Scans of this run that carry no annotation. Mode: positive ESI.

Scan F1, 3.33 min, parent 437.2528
strong (>30%): 136.0796
medium (5-30%): 137.0828 146.1218 147.0482 181.1027 197.1347 256.1729 257.1585
weak (<5%): 119.0528 202.0927 258.0835 292.1378

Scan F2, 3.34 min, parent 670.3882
strong (>30%): 129.1060 200.1092 201.0933 216.1045 216.1407 218.1199 226.1256 354.2244 370.7299 425.2639 524.3343 530.3089 632.3935 643.3959

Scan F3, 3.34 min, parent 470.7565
strong (>30%): 136.0798 183.1544
medium (5-30%): 70.0679 86.0989 110.0750 137.0815 165.0592 182.0864 211.1500 235.1513 247.1160 268.1739 293.1219 351.2133

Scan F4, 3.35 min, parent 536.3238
strong (>30%): 86.0990 129.1056 131.1215 136.0799 225.1305 242.1566 295.1745
medium (5-30%): 84.0469 208.1026 214.1631 215.1449 243.1564 247.1146 405.2255

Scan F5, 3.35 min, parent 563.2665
strong (>30%): 136.0793 183.1545 203.1447 211.1503 300.2007
medium (5-30%): 70.0678 86.0990 120.0846 184.1581 207.1193 212.1535 235.1511 263.1470 301.2035

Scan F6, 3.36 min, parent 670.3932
strong (>30%): 129.1071 200.1107 201.0951 216.1063 216.1422 218.1215 226.1275 354.2272 370.7330 425.2673 524.3380 530.3133 632.3970 643.4009

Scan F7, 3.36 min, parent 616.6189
strong (>30%): 129.1070 200.1105 201.0948 216.1423 226.1271 315.2150 354.2275 428.3024
medium (5-30%): 169.1404 198.1313 297.2024 369.2649 425.2683 524.3383

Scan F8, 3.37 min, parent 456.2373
strong (>30%): 120.0850 129.1069 167.0881 185.0993 217.1419 226.1638 233.1041 310.1873 407.2448
medium (5-30%): 70.0684 84.0840 110.0756 136.0813 245.1380

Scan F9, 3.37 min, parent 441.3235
strong (>30%): 183.1560 211.1521
medium (5-30%): 70.0682 86.0999 184.1592 199.1881 231.1792
weak (<5%): 129.1068 212.1552 227.1852 324.2397

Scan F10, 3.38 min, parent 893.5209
strong (>30%): 216.1065 216.1426 354.2267 530.3137 632.3973 643.3987 681.9344 682.4348 893.5207
medium (5-30%): 129.1069 226.1269 524.3391 632.8970 839.5278

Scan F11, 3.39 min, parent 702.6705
strong (>30%): 130.0557 147.0829 173.1365 201.1327 226.1292 354.2299
medium (5-30%): 70.0690 84.0486 129.1080 183.1573 198.1330 216.1078 425.2707 524.3429

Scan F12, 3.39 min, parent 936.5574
strong (>30%): 936.5574
medium (5-30%): 173.1366 201.1328 226.1295 354.2300 425.2708 524.3430 730.4421 732.4648 732.9669 782.0018 782.5036 783.0046 843.5321

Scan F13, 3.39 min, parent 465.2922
strong (>30%): 136.0816
medium (5-30%): 86.1003 110.0764 120.0864 129.1083 137.0848 156.0843 193.1059 221.1018 295.1782
weak (<5%): 119.0557 143.1233 155.0889 171.1207

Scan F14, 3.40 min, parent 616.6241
strong (>30%): 129.1077 540.0302 613.3679 614.3738
medium (5-30%): 70.0685 86.1009 136.0813 169.1403 201.0964 216.1440 226.1297 354.2292 478.0102 558.0391

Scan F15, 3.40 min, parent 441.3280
strong (>30%): 120.0861 129.1071 136.0813 166.0931 183.1582
medium (5-30%): 70.0692 84.0848 86.1016 110.0774 130.0922 197.1365 211.1547 229.1659 326.2248

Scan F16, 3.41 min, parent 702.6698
strong (>30%): 129.1080 130.0556 147.0829 173.1364 201.1328 226.1292 354.2302 425.2707
medium (5-30%): 70.0687 183.1575 198.1336 216.1079 216.1446 524.3422

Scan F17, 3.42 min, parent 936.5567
strong (>30%): 936.5569
medium (5-30%): 173.1362 201.1331 226.1292 354.2299 425.2708 524.3436 730.4428 732.4646 732.9659 782.0018 782.5033 783.0038 843.5312

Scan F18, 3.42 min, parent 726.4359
strong (>30%): 130.0556 147.0828 169.1412 185.1735 197.1376 213.1696 226.1289 354.2301 425.2705 524.3431
medium (5-30%): 198.1351 357.2292 621.3998 720.4740

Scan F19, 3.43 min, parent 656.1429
strong (>30%): 129.1078 144.0720 161.0996 216.1085 226.1290 354.2303 530.3182 643.4078
medium (5-30%): 169.1411 183.1585 198.1337 216.1439 425.2726 427.2752

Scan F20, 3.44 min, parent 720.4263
strong (>30%): 129.1073 173.1355 200.1110 201.0955 201.1311 218.1222 226.1278 354.2282 425.2681 524.3398
medium (5-30%): 84.0481 101.0750 216.1066 706.3884

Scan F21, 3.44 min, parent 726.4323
strong (>30%): 130.0552 147.0824 169.1403 185.1725 197.1369 213.1679 226.1277 354.2280 425.2678 524.3391
medium (5-30%): 173.1358 198.1329 233.1383 621.3964

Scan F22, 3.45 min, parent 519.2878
strong (>30%): 110.0754 136.0812 171.0831 187.1151 189.0944 217.0910 223.1650 251.1602 365.2077 494.2552
medium (5-30%): 120.0861 129.0708 129.1077 244.1028

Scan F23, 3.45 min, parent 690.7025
strong (>30%): 269.1177 331.1747 428.2317
medium (5-30%): 120.0853 226.1283 296.1732 323.1848 380.1868 395.2455 397.1816 429.2341 485.2592 673.3679 682.3774

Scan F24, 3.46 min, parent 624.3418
strong (>30%): 622.0534
medium (5-30%): 540.0276
weak (<5%): 478.0090 558.0388

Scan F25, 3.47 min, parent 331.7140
strong (>30%): 86.0994 113.1109 120.0846 141.1069 155.1230 166.0917 175.1247 253.1743 288.2127 305.1711 322.1982
medium (5-30%): 110.0272 112.0903 200.1462

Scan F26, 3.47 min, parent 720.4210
strong (>30%): 129.1063 173.1342 200.1097 201.0940 201.1294 218.1206 226.1261 354.2256 425.2650 524.3356
medium (5-30%): 101.0743 216.1049 470.7925 706.3831

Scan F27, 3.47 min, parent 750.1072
strong (>30%): 169.1392 185.1709 197.1349 200.1098 201.0936 213.1669 218.1208 226.1262 354.2253 425.2650 524.3353
medium (5-30%): 310.2229 621.3914 720.4630

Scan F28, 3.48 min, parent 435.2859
strong (>30%): 86.0996 120.0853 253.1757 288.2124 305.1697 435.2850
medium (5-30%): 112.0908 129.1063 136.0783 175.1244 183.1557 211.1519 270.2036 289.2141

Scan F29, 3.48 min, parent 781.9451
strong (>30%): 86.0992 136.0799 181.1041 215.1460 229.1019 240.1438 257.1696 276.1423 277.1274 292.1397 294.1551 381.2625 420.2006 781.9437

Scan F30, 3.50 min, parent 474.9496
strong (>30%): 120.0838 129.1053 130.0530 136.0790 147.0799
medium (5-30%): 84.0468 84.0830 86.0990 183.1537 207.1180 226.1242 244.1357 331.1697 444.2602

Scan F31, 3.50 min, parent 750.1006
strong (>30%): 169.1376 185.1694 197.1333 200.1079 201.0918 213.1649 218.1192 226.1236 354.2227 425.2624 524.3332
medium (5-30%): 86.0985 198.1304 621.3867

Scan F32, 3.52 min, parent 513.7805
strong (>30%): 136.0773 155.0836 156.0791 217.1364 337.2280
medium (5-30%): 110.0728 137.0805 183.1518 235.1473 245.1317 252.1378 365.2232 366.2199 423.2403

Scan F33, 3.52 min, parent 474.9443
strong (>30%): 120.0821 129.1039 130.0515 136.0771 147.0785
medium (5-30%): 84.0454 84.0823 86.0976 121.0847 183.1518 207.1153 226.1225 244.1327 444.2551

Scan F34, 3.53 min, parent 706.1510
strong (>30%): 144.0674 161.0942 173.1306
medium (5-30%): 84.0459 129.1040 198.1265 201.1260 216.1012 216.1372 226.1218 354.2185 425.2575 470.7840 524.3253

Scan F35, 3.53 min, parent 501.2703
strong (>30%): 120.0820 136.0774 287.1541 304.1808 432.2406
medium (5-30%): 132.1031 197.1314 199.1103 227.1053 242.1526 243.1375 276.1624 404.2463 415.2124

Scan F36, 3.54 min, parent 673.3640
strong (>30%): 259.1323
medium (5-30%): 129.1039 162.0786 171.1156 173.1310 217.1370 245.1314 260.1349 268.1691 406.2045 503.2567
weak (<5%): 70.0665 201.1273 504.2574

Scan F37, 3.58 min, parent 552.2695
strong (>30%): 136.0745 299.1369
medium (5-30%): 137.0777 165.0535 182.0800 183.1480 211.1429 247.1060 268.1635 292.1271 293.1118 300.1399 327.1317 351.2002

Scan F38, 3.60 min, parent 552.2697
strong (>30%): 136.0746 299.1370
medium (5-30%): 137.0779 165.0535 182.0801 183.1479 211.1427 247.1063 268.1638 292.1271 293.1118 300.1398 327.1318 351.1999

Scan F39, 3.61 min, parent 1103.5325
strong (>30%): 678.3405 679.3432 1103.5326
medium (5-30%): 268.1636 299.1369 327.1317 369.2112 426.1992 497.2681 660.3290 680.3452 777.4078 794.4020
weak (<5%): 922.4601

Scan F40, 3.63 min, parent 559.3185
strong (>30%): 86.0959 188.0691 199.1788 242.1480 270.1217 315.1427 316.1284
medium (5-30%): 101.0702 130.0640 131.1170 205.0954 227.1734 333.1534 355.2305

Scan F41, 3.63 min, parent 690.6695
strong (>30%): 120.0794 226.1171 269.1041 331.1595 380.1690 397.1615 428.2111 429.2110 485.2358
medium (5-30%): 278.1479 296.1588 323.1692 673.3353 682.3440

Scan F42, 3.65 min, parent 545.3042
strong (>30%): 159.0905 170.0588 204.1117 315.1431
medium (5-30%): 130.0638 160.0935 187.0854 200.1377 215.1163 225.1005 287.1483 298.1167 316.1457 341.2160

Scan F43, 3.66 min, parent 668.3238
strong (>30%): 227.1011 358.1949
medium (5-30%): 120.0798 136.0746 199.1064 228.1042 243.1323 261.1424 283.1422 311.1369 340.1846 359.1978
weak (<5%): 284.1454 521.2567

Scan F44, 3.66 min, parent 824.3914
strong (>30%): 331.1588 428.2112
medium (5-30%): 120.0799 195.1111 226.1171 278.1481 296.1582 323.1693 332.1619 395.2263 429.2142 526.2642 580.7518 685.8177

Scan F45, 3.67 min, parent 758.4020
strong (>30%): 344.1795 588.2978
medium (5-30%): 199.1064 217.1319 227.1012 245.1263 268.1636 326.1687 345.1825 491.2462 589.3002 758.4036
weak (<5%): 229.1155 247.1275

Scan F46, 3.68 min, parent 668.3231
strong (>30%): 227.1007 358.1942
medium (5-30%): 120.0796 136.0745 199.1061 228.1040 243.1320 261.1420 283.1419 311.1364 340.1840 359.1971
weak (<5%): 70.0652 521.2555

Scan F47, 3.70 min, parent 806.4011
strong (>30%): 245.1118 489.2301
medium (5-30%): 120.0796 217.1319 219.1474 246.1151 247.1418 316.1631 318.1786 392.1799 490.2332 560.2663 562.2960 806.4008

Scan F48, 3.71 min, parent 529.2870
strong (>30%): 120.0796 129.1010 136.0743 165.0529 182.0797 183.1476
medium (5-30%): 84.0438 86.0959 207.1109 244.1267 247.1056 292.1268 293.1112 444.2459

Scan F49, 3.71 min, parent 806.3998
strong (>30%): 245.1114 489.2291
medium (5-30%): 120.0795 217.1315 219.1470 246.1148 247.1415 316.1622 318.1784 392.1792 490.2323 560.2652 562.2952 806.3994

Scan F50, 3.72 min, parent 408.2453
strong (>30%): 136.0743
medium (5-30%): 120.0796 137.0772 146.1156 235.1409
weak (<5%): 86.0955

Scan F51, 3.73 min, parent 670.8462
strong (>30%): 136.0740 217.1312 235.1420 245.1262 417.7228 470.2311 539.7809
medium (5-30%): 110.0701 252.1067 263.1364 337.2205 418.2234 502.2724 540.2827

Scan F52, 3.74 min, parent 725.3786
strong (>30%): 183.1474 211.1422 299.1362 300.1889 327.1307
medium (5-30%): 136.0741 203.1371 212.1453 300.1405 301.1923 328.1341 399.2561 426.1982
weak (<5%): 292.1262

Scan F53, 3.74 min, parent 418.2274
strong (>30%): 136.0743
medium (5-30%): 84.0435 86.0961 132.0998 137.0775 159.0906 170.0589 171.1125 193.0957 197.1264 242.1475 243.1323 258.1581 334.1725

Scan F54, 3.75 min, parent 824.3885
strong (>30%): 331.1578 428.2095 442.2245
medium (5-30%): 120.0791 195.1111 226.1165 296.1581 323.1678 345.1735 395.2250 429.2123 526.2635 580.7498 685.8173

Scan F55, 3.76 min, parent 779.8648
strong (>30%): 136.0739 350.1670
medium (5-30%): 120.0794 157.0952 166.0846 183.1471 185.0901 235.1410 253.1155 263.1359 351.1703 369.2091 497.2657 660.3263

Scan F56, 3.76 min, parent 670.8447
strong (>30%): 136.0739 173.1263 185.1258 201.1211 217.1310 235.1409 245.1257 270.1168 300.1882 634.3218
medium (5-30%): 302.1463 337.2192 502.2704 635.3264

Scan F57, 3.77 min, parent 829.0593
strong (>30%): 345.1721 442.2241
medium (5-30%): 120.0788 195.1098 226.1163 278.1470 296.1570 323.1672 395.2244 428.2097 429.2112 443.2274 526.2628 685.8170

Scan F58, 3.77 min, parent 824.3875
strong (>30%): 331.1574 428.2087
medium (5-30%): 120.0793 195.1113 226.1164 278.1466 296.1573 323.1681 395.2244 429.2119 442.2247 526.2618 580.7495 685.8149

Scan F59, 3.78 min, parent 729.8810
strong (>30%): 136.0739 181.0949 230.1102 292.1257 421.1659 520.2830
medium (5-30%): 169.1316 197.1263 258.1059 275.1003 299.1309 317.1411 519.8017 672.3738

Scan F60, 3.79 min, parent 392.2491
strong (>30%): 120.0790
medium (5-30%): 86.0953 121.0821 233.1617 245.1828
weak (<5%): 234.1648

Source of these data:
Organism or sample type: Mus musculus
Acquired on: impact
Sample: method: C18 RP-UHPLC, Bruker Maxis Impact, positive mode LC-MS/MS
